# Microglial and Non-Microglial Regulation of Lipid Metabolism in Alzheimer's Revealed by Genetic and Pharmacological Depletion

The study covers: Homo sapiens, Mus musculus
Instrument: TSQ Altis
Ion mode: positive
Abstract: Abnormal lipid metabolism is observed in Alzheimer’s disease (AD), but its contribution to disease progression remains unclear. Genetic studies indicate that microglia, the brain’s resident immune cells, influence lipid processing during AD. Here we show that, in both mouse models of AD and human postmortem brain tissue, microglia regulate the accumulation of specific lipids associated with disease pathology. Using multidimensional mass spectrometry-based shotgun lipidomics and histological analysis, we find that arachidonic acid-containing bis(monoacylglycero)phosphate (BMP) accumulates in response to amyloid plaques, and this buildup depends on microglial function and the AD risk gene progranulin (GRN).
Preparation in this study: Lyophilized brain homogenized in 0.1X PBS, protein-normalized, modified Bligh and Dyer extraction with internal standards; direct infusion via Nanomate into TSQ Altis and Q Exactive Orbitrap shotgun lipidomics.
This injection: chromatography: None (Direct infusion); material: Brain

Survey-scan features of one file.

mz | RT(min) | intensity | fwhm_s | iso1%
594.3 | 0.83 | 3.7e5 | 15 | -
534.4 | 0.83 | 3.5e5 | 17 | -
985.2 | 0.83 | 3.4e5 | 8 | -
958.5 | 0.83 | 2.9e5 | 277 | -
668.4 | 0.84 | 5.1e5 | 9 | -
566.3 | 0.84 | 4.9e5 | 6 | -
667.7 | 0.84 | 4.2e5 | 8 | -
525.7 | 0.84 | 4.0e5 | 3 | -
604.4 | 0.84 | 3.2e5 | 275 | -
623.5 | 0.84 | 3.0e5 | 8 | -
618.6 | 0.84 | 3.0e5 | 14 | -
630.4 | 0.84 | 6.5e5 | 2 | -
629.4 | 0.84 | 6.4e5 | 4 | -
522.9 | 0.84 | 6.3e5 | 7 | -
558.6 | 0.84 | 5.4e5 | 18 | -
573.0 | 0.84 | 5.1e5 | 3 | -
731.4 | 0.84 | 4.0e5 | 4 | -
628.8 | 0.84 | 4.0e5 | 6 | -
631.9 | 0.84 | 3.8e5 | 4 | -
915.5 | 0.84 | 3.7e5 | 296 | -
561.4 | 0.84 | 3.6e5 | 15 | -
590.8 | 0.84 | 3.2e5 | 4 | -
616.5 | 0.84 | 3.1e5 | 5 | -
998.6 | 0.84 | 3.0e5 | 270 | -
986.6 | 0.84 | 2.9e5 | 280 | -
565.2 | 0.85 | 7.7e5 | 12 | -
724.2 | 0.85 | 5.5e5 | 6 | -
585.1 | 0.85 | 5.4e5 | 6 | -
587.2 | 0.85 | 4.8e5 | 12 | -
836.7 | 0.85 | 4.3e5 | 4 | -
571.0 | 0.85 | 3.5e5 | 8 | -
895.4 | 0.85 | 3.5e5 | 293 | -
687.2 | 0.85 | 3.4e5 | 13 | -
941.7 | 0.85 | 3.3e5 | 14 | -
572.0 | 0.85 | 3.2e5 | 9 | -
660.5 | 0.85 | 3.2e5 | 265 | -
626.8 | 0.85 | 3.1e5 | 3 | -
748.4 | 0.86 | 7.6e5 | 8 | 74
747.5 | 0.86 | 7.6e5 | 7 | -
846.6 | 0.86 | 6.7e5 | 3 | -
845.5 | 0.86 | 5.8e5 | 3 | -
516.4 | 0.86 | 5.5e5 | 10 | -
751.5 | 0.86 | 5.4e5 | 2 | -
693.6 | 0.86 | 5.2e5 | 5 | -
564.2 | 0.86 | 4.8e5 | 11 | -
515.6 | 0.86 | 4.5e5 | 4 | -
891.7 | 0.86 | 3.4e5 | 8 | -
528.1 | 0.86 | 3.3e5 | 14 | -
989.4 | 0.86 | 3.0e5 | 9 | -
517.7 | 0.86 | 2.9e5 | 4 | -
764.3 | 0.87 | 8.2e5 | 4 | -
517.2 | 0.87 | 4.9e5 | 35 | -
574.4 | 0.87 | 4.7e5 | 34 | -
573.7 | 0.87 | 4.7e5 | 4 | -
607.2 | 0.87 | 3.8e5 | 256 | -
622.5 | 0.87 | 3.2e5 | 258 | -
513.3 | 0.88 | 6.4e5 | 8 | -
511.1 | 0.88 | 3.7e5 | 28 | -
583.2 | 0.88 | 3.5e5 | 10 | -
924.5 | 0.88 | 3.4e5 | 274 | -
624.8 | 0.88 | 3.2e5 | 254 | -
983.4 | 0.88 | 3.0e5 | 267 | -
919.5 | 0.88 | 3.0e5 | 275 | -
707.5 | 0.89 | 4.5e5 | 281 | -
584.2 | 0.89 | 3.6e5 | 8 | -
752.0 | 0.89 | 3.5e5 | 8 | -
730.0 | 0.89 | 3.3e5 | 250 | -
650.9 | 0.89 | 3.1e5 | 5 | -
501.2 | 0.90 | 9.7e5 | 9 | -
502.3 | 0.90 | 6.4e5 | 8 | -
653.3 | 0.90 | 5.3e5 | 7 | -
505.2 | 0.90 | 5.3e5 | 14 | -
655.6 | 0.90 | 3.1e5 | 259 | -
622.1 | 0.90 | 3.0e5 | 11 | -
504.3 | 0.90 | 2.9e5 | 9 | -
512.3 | 0.90 | 5.2e5 | 26 | -
613.2 | 0.90 | 4.2e5 | 11 | -
625.3 | 0.90 | 4.2e5 | 12 | -
857.7 | 0.90 | 3.8e5 | 256 | -
977.4 | 0.90 | 3.4e5 | 269 | -
837.2 | 0.90 | 3.3e5 | 6 | -
619.5 | 0.90 | 3.2e5 | 266 | -
925.2 | 0.90 | 2.9e5 | 5 | 81
520.2 | 0.91 | 5.2e5 | 3 | -
828.0 | 0.91 | 4.3e5 | 3 | -
563.5 | 0.91 | 4.2e5 | 9 | -
731.2 | 0.91 | 3.9e5 | 3 | -
521.2 | 0.91 | 3.8e5 | 15 | -
897.5 | 0.91 | 3.6e5 | 269 | -
566.5 | 0.91 | 3.4e5 | 7 | -
522.2 | 0.91 | 3.4e5 | 9 | -
536.4 | 0.91 | 3.4e5 | 13 | -
683.9 | 0.91 | 3.0e5 | 5 | -
927.6 | 0.92 | 5.3e5 | 5 | -
928.5 | 0.92 | 5.3e5 | 3 | -
684.5 | 0.92 | 4.9e5 | 254 | -
554.4 | 0.92 | 4.7e5 | 16 | -
686.1 | 0.92 | 4.6e5 | 3 | -
646.7 | 0.92 | 3.0e5 | 12 | -
591.9 | 0.92 | 2.9e5 | 4 | -
773.5 | 0.93 | 7.9e5 | 12 | -
611.3 | 0.93 | 4.6e5 | 7 | 52
609.9 | 0.93 | 4.4e5 | 7 | -
614.4 | 0.93 | 3.8e5 | 29 | -
615.5 | 0.93 | 3.3e5 | 5 | -
567.7 | 0.93 | 3.2e5 | 5 | -
531.8 | 0.93 | 2.9e5 | 5 | -
877.5 | 0.94 | 5.3e5 | 9 | -
525.6 | 0.94 | 4.1e5 | 5 | -
719.7 | 0.94 | 4.0e5 | 7 | -
567.1 | 0.94 | 4.0e5 | 11 | -
511.3 | 0.94 | 3.7e5 | 4 | -
515.3 | 0.94 | 3.5e5 | 7 | -
508.4 | 0.94 | 3.4e5 | 3 | -
513.9 | 0.94 | 3.0e5 | 5 | -
953.4 | 0.94 | 2.9e5 | 13 | -
577.6 | 0.95 | 4.0e5 | 18 | -
559.1 | 0.95 | 3.5e5 | 5 | -
949.6 | 0.95 | 3.0e5 | 268 | -
668.8 | 0.95 | 3.0e5 | 251 | -
980.5 | 0.95 | 2.9e5 | 294 | -
577.0 | 0.95 | 5.8e5 | 7 | -
598.3 | 0.95 | 4.9e5 | 10 | -
576.3 | 0.95 | 4.5e5 | 18 | -
943.5 | 0.95 | 4.3e5 | 271 | -
600.3 | 0.95 | 4.0e5 | 265 | -
704.8 | 0.95 | 3.7e5 | 259 | -
945.0 | 0.95 | 3.4e5 | 3 | -
602.3 | 0.95 | 3.3e5 | 274 | -
528.4 | 0.95 | 3.3e5 | 10 | -
537.7 | 0.95 | 2.9e5 | 4 | -
626.8 | 0.95 | 2.9e5 | 253 | -
620.8 | 0.95 | 2.9e5 | 8 | -
712.4 | 0.96 | 1.2e6 | 2 | 52
711.4 | 0.96 | 1.0e6 | 4 | -
760.2 | 0.96 | 5.2e5 | 2 | -
564.6 | 0.96 | 3.8e5 | 10 | -
641.7 | 0.96 | 3.3e5 | 263 | -
689.6 | 0.96 | 3.2e5 | 256 | -
952.0 | 0.96 | 3.0e5 | 4 | -
585.4 | 0.97 | 8.0e5 | 2 | -
523.2 | 0.97 | 7.7e5 | 12 | -
669.4 | 0.97 | 5.2e5 | 249 | -
584.6 | 0.97 | 4.7e5 | 3 | -
556.6 | 0.97 | 4.6e5 | 13 | -
719.2 | 0.97 | 4.3e5 | 244 | -
545.1 | 0.97 | 4.3e5 | 6 | -
639.0 | 0.97 | 3.7e5 | 249 | -
720.5 | 0.97 | 3.5e5 | 251 | -
506.8 | 0.97 | 3.2e5 | 10 | -
646.4 | 0.97 | 3.2e5 | 261 | -
618.3 | 0.97 | 3.2e5 | 249 | -
628.4 | 0.97 | 3.0e5 | 256 | -
916.9 | 0.97 | 2.9e5 | 250 | 87
649.6 | 0.97 | 2.9e5 | 265 | -
697.4 | 0.98 | 6.5e5 | 248 | -
698.4 | 0.98 | 5.8e5 | 4 | 49
518.2 | 0.98 | 4.5e5 | 9 | -
699.2 | 0.98 | 4.3e5 | 5 | -
778.8 | 0.98 | 4.2e5 | 248 | -
537.1 | 0.98 | 4.2e5 | 8 | -
580.3 | 0.98 | 4.1e5 | 7 | -
519.2 | 0.98 | 3.6e5 | 5 | -
609.1 | 0.98 | 3.3e5 | 274 | -
635.3 | 0.98 | 3.2e5 | 251 | -
581.3 | 0.98 | 3.2e5 | 11 | -
709.9 | 0.98 | 3.1e5 | 9 | -
511.7 | 0.98 | 3.0e5 | 2 | -
529.3 | 0.99 | 6.1e5 | 22 | -
827.5 | 0.99 | 5.6e5 | 362 | -
644.4 | 0.99 | 5.4e5 | 250 | -
642.7 | 0.99 | 5.3e5 | 4 | -
864.6 | 0.99 | 4.1e5 | 264 | -
749.8 | 0.99 | 4.0e5 | 250 | -
643.4 | 0.99 | 3.8e5 | 252 | -
640.3 | 0.99 | 3.5e5 | 250 | -
610.8 | 0.99 | 3.0e5 | 252 | -
623.4 | 0.99 | 2.9e5 | 254 | -
569.5 | 1.00 | 9.0e5 | 4 | -
859.4 | 1.00 | 7.9e5 | 243 | -
567.4 | 1.00 | 5.4e5 | 4 | -
613.5 | 1.00 | 4.4e5 | 248 | -
553.8 | 1.00 | 3.9e5 | 2 | -
910.5 | 1.00 | 3.9e5 | 259 | -
626.2 | 1.00 | 3.8e5 | 250 | -
856.8 | 1.00 | 3.8e5 | 246 | -
645.0 | 1.00 | 3.7e5 | 256 | -
685.6 | 1.00 | 3.6e5 | 256 | -
677.4 | 1.00 | 3.6e5 | 253 | -
678.5 | 1.00 | 3.5e5 | 260 | -
709.4 | 1.00 | 3.5e5 | 294 | -
615.2 | 1.00 | 3.4e5 | 246 | -
902.0 | 1.00 | 3.0e5 | 249 | -
629.7 | 1.00 | 2.9e5 | 247 | -
904.0 | 1.00 | 2.9e5 | 245 | -
903.5 | 1.00 | 3.4e5 | 273 | -
711.9 | 1.00 | 3.0e5 | 248 | -
905.4 | 1.00 | 3.0e5 | 253 | -
992.5 | 5.03 | 3.4e5 | 270 | -
715.4 | 5.03 | 3.3e5 | 264 | -
745.7 | 5.03 | 2.9e5 | 245 | -
944.6 | 5.04 | 7.2e5 | 248 | -
887.6 | 5.06 | 3.7e5 | 249 | -
637.4 | 5.07 | 6.8e5 | 7 | -
601.5 | 5.07 | 3.1e5 | 260 | -
763.3 | 5.07 | 2.9e5 | 5 | -
929.2 | 5.08 | 4.4e5 | 4 | -
996.5 | 5.08 | 3.4e5 | 273 | -
931.9 | 5.10 | 3.4e5 | 248 | -
912.8 | 5.10 | 2.9e5 | 254 | -
822.5 | 5.11 | 1.2e6 | 10 | -
631.1 | 5.11 | 3.5e5 | 7 | -
958.7 | 5.11 | 3.2e5 | 265 | -
900.7 | 5.11 | 3.1e5 | 6 | -
939.5 | 5.12 | 5.2e5 | 5 | -
608.8 | 5.12 | 3.1e5 | 8 | -
759.0 | 5.12 | 3.1e5 | 6 | -
880.5 | 5.16 | 3.7e5 | 15 | -
932.6 | 5.16 | 3.5e5 | 279 | -
831.7 | 5.16 | 3.4e5 | 11 | -
726.8 | 5.18 | 4.3e5 | 7 | -
603.6 | 5.19 | 7.1e5 | 5 | -
950.5 | 5.19 | 4.2e5 | 38 | -
954.5 | 5.19 | 3.1e5 | 54 | 81
883.5 | 5.22 | 6.5e5 | 8 | -
663.7 | 5.22 | 5.2e5 | 6 | -
662.9 | 5.22 | 3.9e5 | 6 | -
662.1 | 5.22 | 3.4e5 | 3 | -
878.3 | 5.22 | 3.3e5 | 5 | -
923.5 | 5.23 | 4.5e5 | 11 | -
676.6 | 5.23 | 3.5e5 | 10 | -
911.9 | 5.24 | 3.2e5 | 6 | -
756.2 | 5.26 | 3.4e5 | 6 | -
926.5 | 5.27 | 5.2e5 | 9 | -
871.5 | 5.27 | 4.8e5 | 278 | -
631.5 | 5.27 | 4.0e5 | 272 | -
750.0 | 5.27 | 3.1e5 | 4 | -
897.6 | 5.28 | 4.8e5 | 11 | -
748.6 | 5.28 | 3.4e5 | 16 | -
628.8 | 5.28 | 3.1e5 | 10 | -
643.6 | 5.30 | 4.1e5 | 276 | -
906.5 | 5.30 | 3.5e5 | 300 | -
864.3 | 5.30 | 3.2e5 | 8 | -
773.5 | 5.31 | 4.1e5 | 45 | -
975.5 | 5.31 | 3.8e5 | 286 | 80
941.5 | 5.31 | 3.2e5 | 354 | -
910.3 | 5.31 | 3.2e5 | 7 | -
837.6 | 5.32 | 7.4e5 | 6 | -
824.1 | 5.32 | 3.9e5 | 10 | -
637.2 | 5.34 | 5.1e5 | 18 | -
858.2 | 5.35 | 5.2e5 | 8 | -
936.1 | 5.35 | 2.9e5 | 6 | -
755.0 | 5.36 | 3.4e5 | 7 | -
749.1 | 5.36 | 2.9e5 | 13 | -
781.0 | 5.38 | 4.3e5 | 8 | -
624.4 | 5.38 | 3.3e5 | 31 | -
779.6 | 5.42 | 4.9e5 | 32 | -
728.5 | 5.42 | 3.1e5 | 36 | -
778.1 | 5.43 | 3.9e5 | 9 | -
918.5 | 5.43 | 3.2e5 | 293 | 81
653.6 | 5.43 | 3.0e5 | 18 | -
745.8 | 5.43 | 3.0e5 | 22 | -
868.5 | 5.44 | 5.0e5 | 47 | -
778.9 | 5.44 | 4.3e5 | 13 | -
600.9 | 5.44 | 3.1e5 | 19 | -
622.5 | 5.46 | 5.0e5 | 10 | -
952.5 | 5.46 | 4.3e5 | 34 | -
687.5 | 5.46 | 2.9e5 | 22 | -
917.5 | 5.47 | 2.9e5 | 16 | -
970.5 | 5.48 | 4.3e5 | 13 | -
844.1 | 5.48 | 3.6e5 | 9 | -
972.6 | 5.50 | 3.6e5 | 17 | -
915.3 | 5.50 | 3.2e5 | 24 | -
754.4 | 5.51 | 1.1e6 | 18 | -
756.1 | 5.51 | 3.6e5 | 11 | -
666.8 | 5.51 | 3.5e5 | 18 | 64
936.1 | 5.51 | 2.9e5 | 7 | -
898.1 | 5.52 | 4.9e5 | 19 | -
606.4 | 5.52 | 4.1e5 | 22 | -
619.3 | 5.52 | 3.4e5 | 34 | -
618.8 | 5.52 | 3.0e5 | 8 | -
923.6 | 5.55 | 4.0e5 | 12 | -
609.8 | 5.55 | 2.9e5 | 7 | -
640.7 | 5.55 | 2.9e5 | 36 | -
631.3 | 5.56 | 3.5e5 | 14 | -
639.3 | 5.56 | 3.4e5 | 47 | -
971.7 | 5.56 | 3.0e5 | 18 | -
752.6 | 5.58 | 8.0e5 | 22 | -
777.2 | 5.58 | 4.4e5 | 10 | -
731.4 | 5.59 | 4.9e5 | 4 | -
625.1 | 5.60 | 4.4e5 | 36 | -
924.5 | 5.60 | 4.2e5 | 35 | 63
966.4 | 5.62 | 3.3e5 | 51 | -
934.6 | 5.62 | 3.0e5 | 35 | -
785.5 | 5.63 | 8.6e5 | 8 | -
744.9 | 5.63 | 3.0e5 | 4 | -
746.1 | 5.63 | 2.9e5 | 12 | -
600.4 | 5.66 | 4.9e5 | 3 | -
943.6 | 5.66 | 3.8e5 | 310 | -
907.5 | 5.66 | 3.1e5 | 49 | -
660.6 | 5.66 | 2.9e5 | 16 | -
688.7 | 5.67 | 5.4e5 | 6 | 47
876.3 | 5.67 | 4.2e5 | 7 | -
699.5 | 5.67 | 3.0e5 | 37 | -
719.5 | 5.68 | 2.9e5 | 24 | -
750.5 | 5.70 | 5.1e5 | 51 | -
749.6 | 5.70 | 4.7e5 | 6 | -
906.5 | 5.70 | 3.9e5 | 57 | -
911.5 | 5.70 | 3.1e5 | 43 | -
639.1 | 5.70 | 3.1e5 | 13 | -
631.0 | 5.71 | 3.0e5 | 9 | -
940.2 | 5.75 | 3.9e5 | 10 | -
837.2 | 5.75 | 3.7e5 | 6 | -
831.7 | 5.75 | 3.2e5 | 8 | -
730.2 | 5.75 | 3.0e5 | 12 | -
636.0 | 5.76 | 3.1e5 | 13 | -
732.5 | 5.78 | 3.1e5 | 11 | -
640.5 | 5.79 | 3.0e5 | 14 | -
645.8 | 5.80 | 3.3e5 | 14 | -
884.2 | 5.82 | 3.2e5 | 6 | -
886.6 | 5.83 | 5.7e5 | 10 | -
784.6 | 5.85 | 1.1e6 | 3 | -
661.4 | 5.85 | 4.0e5 | 14 | -
660.4 | 5.85 | 3.3e5 | 8 | -
881.5 | 5.86 | 7.0e5 | 3 | -
728.1 | 5.86 | 3.6e5 | 12 | -
880.8 | 5.87 | 3.3e5 | 4 | -
729.7 | 5.87 | 3.0e5 | 9 | -
653.4 | 5.89 | 6.7e5 | 7 | -
702.6 | 5.90 | 4.5e5 | 8 | -
909.3 | 5.93 | 4.0e5 | 11 | -
656.4 | 5.93 | 3.9e5 | 11 | -
600.9 | 5.93 | 3.1e5 | 10 | -
802.2 | 5.94 | 4.8e5 | 3 | -
780.9 | 5.94 | 2.9e5 | 9 | -
976.5 | 5.95 | 4.6e5 | 27 | -
953.2 | 5.95 | 2.9e5 | 9 | -
940.1 | 5.95 | 2.9e5 | 11 | -
746.7 | 5.97 | 4.6e5 | 6 | -
718.7 | 5.98 | 3.2e5 | 41 | -
748.2 | 5.99 | 5.6e5 | 8 | -
759.7 | 5.99 | 3.5e5 | 4 | -
957.5 | 5.99 | 3.2e5 | 18 | -
631.2 | 6.01 | 5.6e5 | 14 | -
629.5 | 6.01 | 3.7e5 | 8 | -
698.8 | 6.01 | 3.0e5 | 14 | -
990.5 | 6.02 | 3.7e5 | 10 | 75
750.1 | 6.02 | 3.3e5 | 18 | -
918.6 | 6.03 | 5.5e5 | 4 | 64
669.5 | 6.03 | 3.4e5 | 34 | -
869.9 | 6.03 | 3.2e5 | 12 | -
807.2 | 6.05 | 3.1e5 | 4 | -
900.5 | 6.06 | 3.9e5 | 91 | -
899.5 | 6.06 | 3.9e5 | 42 | -
943.7 | 6.07 | 5.7e5 | 6 | -
743.9 | 6.07 | 2.9e5 | 6 | -
711.0 | 6.09 | 6.1e5 | 10 | -
657.4 | 6.10 | 3.0e5 | 29 | -
963.6 | 6.11 | 4.3e5 | 5 | -
697.7 | 6.11 | 3.4e5 | 11 | -
604.4 | 6.11 | 3.4e5 | 30 | -
913.4 | 6.11 | 3.1e5 | 12 | -
958.5 | 6.11 | 3.1e5 | 32 | -
640.3 | 6.11 | 2.9e5 | 17 | -
887.5 | 6.13 | 4.7e5 | 10 | -
890.2 | 6.13 | 3.5e5 | 10 | -
647.1 | 6.13 | 3.0e5 | 16 | -
715.5 | 6.13 | 2.9e5 | 22 | -
711.4 | 6.14 | 9.0e5 | 12 | -
779.0 | 6.14 | 4.4e5 | 13 | -
708.2 | 6.14 | 3.3e5 | 9 | -
641.8 | 6.14 | 3.2e5 | 36 | -
625.3 | 6.15 | 3.4e5 | 29 | -
639.5 | 6.15 | 3.0e5 | 24 | -
725.8 | 6.15 | 2.9e5 | 6 | -
911.5 | 6.17 | 3.9e5 | 34 | -
687.5 | 6.17 | 3.3e5 | 45 | -
867.4 | 6.18 | 6.2e5 | 4 | -
686.7 | 6.18 | 4.4e5 | 20 | -
612.7 | 6.19 | 4.4e5 | 4 | -
821.3 | 6.19 | 3.9e5 | 4 | -
748.9 | 6.23 | 3.3e5 | 14 | -
642.5 | 6.25 | 3.4e5 | 6 | -
710.5 | 6.26 | 3.3e5 | 9 | -
960.4 | 6.26 | 3.0e5 | 28 | -
949.6 | 6.27 | 4.5e5 | 8 | -
760.0 | 6.27 | 3.5e5 | 12 | -
683.8 | 6.27 | 3.0e5 | 9 | -
685.9 | 6.27 | 3.0e5 | 21 | -
966.6 | 6.31 | 3.4e5 | 16 | -
744.8 | 6.33 | 3.9e5 | 10 | -
613.2 | 6.33 | 3.0e5 | 5 | -
984.5 | 6.33 | 2.9e5 | 77 | -
902.2 | 6.34 | 3.1e5 | 10 | 84
906.8 | 6.34 | 2.9e5 | 10 | 41
647.4 | 6.35 | 5.9e5 | 4 | -
750.5 | 6.35 | 5.6e5 | 56 | -
837.7 | 6.35 | 3.0e5 | 10 | -
970.5 | 6.35 | 2.9e5 | 31 | -
674.4 | 6.37 | 3.0e5 | 42 | -
